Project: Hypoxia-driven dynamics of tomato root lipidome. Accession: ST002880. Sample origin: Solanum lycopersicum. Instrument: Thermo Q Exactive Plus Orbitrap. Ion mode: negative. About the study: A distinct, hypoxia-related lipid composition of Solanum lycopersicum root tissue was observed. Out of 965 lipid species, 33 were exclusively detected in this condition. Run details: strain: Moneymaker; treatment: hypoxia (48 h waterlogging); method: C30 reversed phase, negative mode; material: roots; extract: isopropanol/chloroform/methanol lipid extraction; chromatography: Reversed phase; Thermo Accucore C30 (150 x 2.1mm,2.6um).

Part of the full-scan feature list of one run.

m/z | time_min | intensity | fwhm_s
170.943 | 29.14 | 1.6e5 | 217
144.027 | 29.14 | 1.5e5 | 49
257.819 | 29.14 | 1.4e5 | 110
196.878 | 29.14 | 1.0e5 | 94
316.947 | 29.14 | 7.9e4 | 24
119.946 | 29.14 | 7.8e4 | 36
172.940 | 29.14 | 6.2e4 | 21
248.971 | 29.14 | 5.6e4 | 16
192.878 | 29.14 | 5.3e4 | 11
255.822 | 29.16 | 1.2e5 | 101
285.032 | 29.16 | 5.7e4 | 106
288.865 | 29.19 | 3.6e5 | 212
248.974 | 29.19 | 8.0e4 | 21
243.953 | 29.19 | 5.7e4 | 112
284.867 | 29.22 | 3.2e5 | 203
258.876 | 29.22 | 9.8e4 | 127
256.875 | 29.22 | 7.5e4 | 127
292.868 | 29.25 | 2.3e5 | 146
182.861 | 29.25 | 1.3e5 | 138
272.020 | 29.25 | 6.5e4 | 84
252.877 | 29.27 | 8.6e4 | 81
286.865 | 29.30 | 2.1e5 | 172
290.866 | 29.33 | 5.1e5 | 610
112.998 | 29.33 | 8.4e4 | 18
113.024 | 29.38 | 1.3e5 | 18
180.855 | 29.41 | 7.6e4 | 65
176.858 | 29.43 | 1.4e5 | 109
213.847 | 29.43 | 1.3e5 | 135
255.876 | 29.43 | 7.4e4 | 89
287.866 | 29.46 | 3.3e5 | 576
112.980 | 29.46 | 2.2e5 | 45
174.860 | 29.57 | 2.1e5 | 122
523.510 | 29.57 | 5.7e4 | 94
214.846 | 29.60 | 3.0e5 | 164
113.023 | 29.62 | 2.8e5 | 10
112.981 | 29.62 | 2.1e5 | 31
179.856 | 29.62 | 7.3e4 | 118
259.816 | 29.65 | 7.1e4 | 88
139.039 | 29.65 | 5.9e4 | 41
179.860 | 29.68 | 1.1e5 | 109
112.998 | 29.68 | 8.1e4 | 16
235.856 | 29.68 | 5.3e4 | 58
116.920 | 29.71 | 2.9e5 | 37
112.945 | 29.71 | 2.1e5 | 15
397.369 | 29.71 | 5.8e4 | 136
177.859 | 29.73 | 1.9e5 | 104
182.856 | 29.73 | 9.6e4 | 105
537.526 | 29.73 | 5.5e4 | 76
214.851 | 29.76 | 3.6e5 | 156
178.858 | 29.79 | 2.1e5 | 94
212.845 | 29.81 | 1.3e5 | 112
208.848 | 29.84 | 4.2e5 | 164
112.980 | 29.84 | 2.2e5 | 42
180.859 | 29.87 | 2.7e5 | 138
113.024 | 29.87 | 1.5e5 | 15
158.892 | 29.92 | 6.9e4 | 18
495.479 | 29.92 | 6.3e4 | 81
481.463 | 29.98 | 8.7e4 | 76
509.494 | 29.98 | 6.0e4 | 97
193.854 | 29.98 | 5.9e4 | 180
216.848 | 30.00 | 1.2e5 | 120
211.846 | 30.03 | 9.2e4 | 149
500.202 | 30.03 | 7.5e4 | 563
113.023 | 30.06 | 2.7e5 | 26
425.400 | 30.06 | 6.7e4 | 113
351.197 | 30.06 | 5.2e4 | 154
206.850 | 30.08 | 5.6e5 | 139
211.850 | 30.14 | 3.0e5 | 117
371.225 | 30.16 | 4.0e5 | 323
112.998 | 30.16 | 6.3e4 | 13
467.447 | 30.19 | 8.5e4 | 123
180.066 | 30.22 | 5.6e4 | 172
439.416 | 30.27 | 7.5e4 | 89
519.173 | 30.30 | 9.4e4 | 108
158.892 | 30.30 | 5.7e4 | 18
128.034 | 30.33 | 8.1e4 | 875
395.166 | 30.35 | 1.4e5 | 97
354.216 | 30.35 | 7.3e4 | 277
181.837 | 30.38 | 4.2e5 | 164
201.076 | 30.38 | 8.2e4 | 905
112.998 | 30.38 | 8.1e4 | 21
360.193 | 30.38 | 7.9e4 | 183
453.432 | 30.38 | 7.8e4 | 104
194.853 | 30.38 | 6.8e4 | 87
269.212 | 30.38 | 6.4e4 | 144
165.055 | 30.38 | 5.4e4 | 253
137.023 | 30.41 | 2.2e5 | 654
397.163 | 30.41 | 9.3e4 | 87
369.194 | 30.41 | 6.5e4 | 193
113.024 | 30.43 | 1.5e5 | 11
295.182 | 30.43 | 9.9e4 | 130
200.805 | 30.43 | 9.7e4 | 53
196.854 | 30.43 | 8.1e4 | 154
385.266 | 30.43 | 5.7e4 | 160
297.925 | 30.43 | 5.6e4 | 136
112.945 | 30.46 | 2.3e5 | 28
203.799 | 30.46 | 6.9e4 | 65
369.243 | 30.46 | 6.7e4 | 100
325.185 | 30.46 | 6.0e4 | 125
265.148 | 30.46 | 5.6e4 | 157
422.186 | 30.49 | 8.0e4 | 86
169.050 | 30.49 | 6.1e4 | 188
218.817 | 30.52 | 2.9e5 | 143
160.841 | 30.52 | 2.5e5 | 112
416.228 | 30.52 | 2.5e5 | 177
127.039 | 30.52 | 1.3e5 | 717
233.166 | 30.52 | 6.4e4 | 143
190.855 | 30.54 | 5.3e4 | 61
193.815 | 30.57 | 3.4e5 | 99
361.187 | 30.57 | 1.1e5 | 232
164.835 | 30.57 | 7.1e4 | 89
395.998 | 30.57 | 5.9e4 | 131
499.436 | 30.57 | 5.8e4 | 60
179.840 | 30.60 | 4.6e5 | 165
359.190 | 30.60 | 3.3e5 | 564
207.139 | 30.60 | 3.2e5 | 626
163.112 | 30.60 | 8.2e4 | 136
183.066 | 30.60 | 8.1e4 | 188
459.291 | 30.60 | 6.5e4 | 134
138.019 | 30.62 | 4.6e5 | 169
112.980 | 30.62 | 2.6e5 | 63
311.169 | 30.62 | 7.3e4 | 170
220.814 | 30.65 | 2.9e5 | 154
162.838 | 30.65 | 2.4e5 | 94
112.945 | 30.65 | 2.1e5 | 11
271.228 | 30.65 | 1.3e5 | 980
124.990 | 30.65 | 1.3e5 | 631
257.857 | 30.65 | 9.6e4 | 141
321.814 | 30.65 | 7.5e4 | 86
112.998 | 30.65 | 7.5e4 | 13
151.039 | 30.65 | 6.2e4 | 167
367.907 | 30.68 | 3.0e5 | 290
183.834 | 30.68 | 1.7e5 | 130
300.919 | 30.68 | 1.0e5 | 263
222.044 | 30.68 | 5.3e4 | 180
194.082 | 30.70 | 3.7e5 | 791
112.946 | 30.70 | 2.4e5 | 21
196.811 | 30.70 | 1.3e5 | 68
166.050 | 30.70 | 6.2e4 | 130
417.230 | 30.70 | 5.6e4 | 105
341.240 | 30.73 | 1.7e5 | 232
372.227 | 30.73 | 7.1e4 | 130
112.998 | 30.78 | 8.4e4 | 16
319.817 | 30.78 | 8.4e4 | 228
386.209 | 30.78 | 7.3e4 | 188
381.959 | 30.78 | 5.3e4 | 157
112.981 | 30.81 | 2.3e5 | 47
158.892 | 30.84 | 7.8e4 | 26
193.086 | 30.84 | 5.1e4 | 130
113.022 | 30.87 | 2.4e5 | 11
294.180 | 30.87 | 8.2e4 | 342
221.082 | 30.87 | 6.4e4 | 168
159.029 | 30.87 | 5.3e4 | 548
215.092 | 30.89 | 5.4e4 | 19
271.832 | 30.89 | 5.1e4 | 134
232.986 | 30.92 | 1.7e5 | 597
165.018 | 30.92 | 1.1e5 | 237
208.061 | 30.92 | 5.3e4 | 147
339.254 | 30.92 | 5.2e4 | 15
313.239 | 30.95 | 1.4e5 | 1004
137.034 | 30.97 | 6.9e4 | 293
213.113 | 31.00 | 5.5e4 | 143
167.070 | 31.03 | 5.4e4 | 203
113.023 | 31.08 | 3.5e5 | 29
241.758 | 31.08 | 7.5e4 | 94
155.070 | 31.08 | 6.3e4 | 441
112.981 | 31.11 | 2.5e5 | 26
115.002 | 31.11 | 5.1e4 | 241
103.039 | 31.16 | 2.6e5 | 388
222.811 | 31.16 | 9.8e4 | 133
158.892 | 31.16 | 6.7e4 | 21
162.019 | 31.24 | 1.5e5 | 1092
112.946 | 31.27 | 2.7e5 | 34
112.980 | 31.27 | 2.7e5 | 19
103.039 | 31.27 | 2.5e5 | 94
277.821 | 31.27 | 1.9e5 | 154
163.003 | 31.27 | 5.6e4 | 413
259.854 | 31.27 | 5.4e4 | 115
427.285 | 31.32 | 7.1e4 | 81
267.160 | 31.32 | 5.4e4 | 68
113.023 | 31.38 | 3.3e5 | 26
595.862 | 31.38 | 9.4e4 | 141
158.892 | 31.38 | 6.6e4 | 11
145.050 | 31.43 | 4.4e5 | 537
211.846 | 31.43 | 7.0e4 | 32
481.884 | 31.46 | 1.4e5 | 190
327.254 | 31.46 | 5.7e4 | 246
275.824 | 31.49 | 5.3e5 | 185
408.172 | 31.49 | 5.7e4 | 154
368.908 | 31.49 | 5.4e4 | 130
583.530 | 31.49 | 5.2e4 | 201
112.980 | 31.54 | 2.4e5 | 32
112.945 | 31.57 | 2.6e5 | 24
145.086 | 31.57 | 1.9e5 | 873
242.082 | 31.57 | 9.3e4 | 316
313.971 | 31.62 | 8.7e4 | 217
439.821 | 31.65 | 9.7e4 | 211
112.998 | 31.65 | 9.1e4 | 68
112.945 | 31.70 | 2.7e5 | 16
425.770 | 31.70 | 6.9e4 | 203
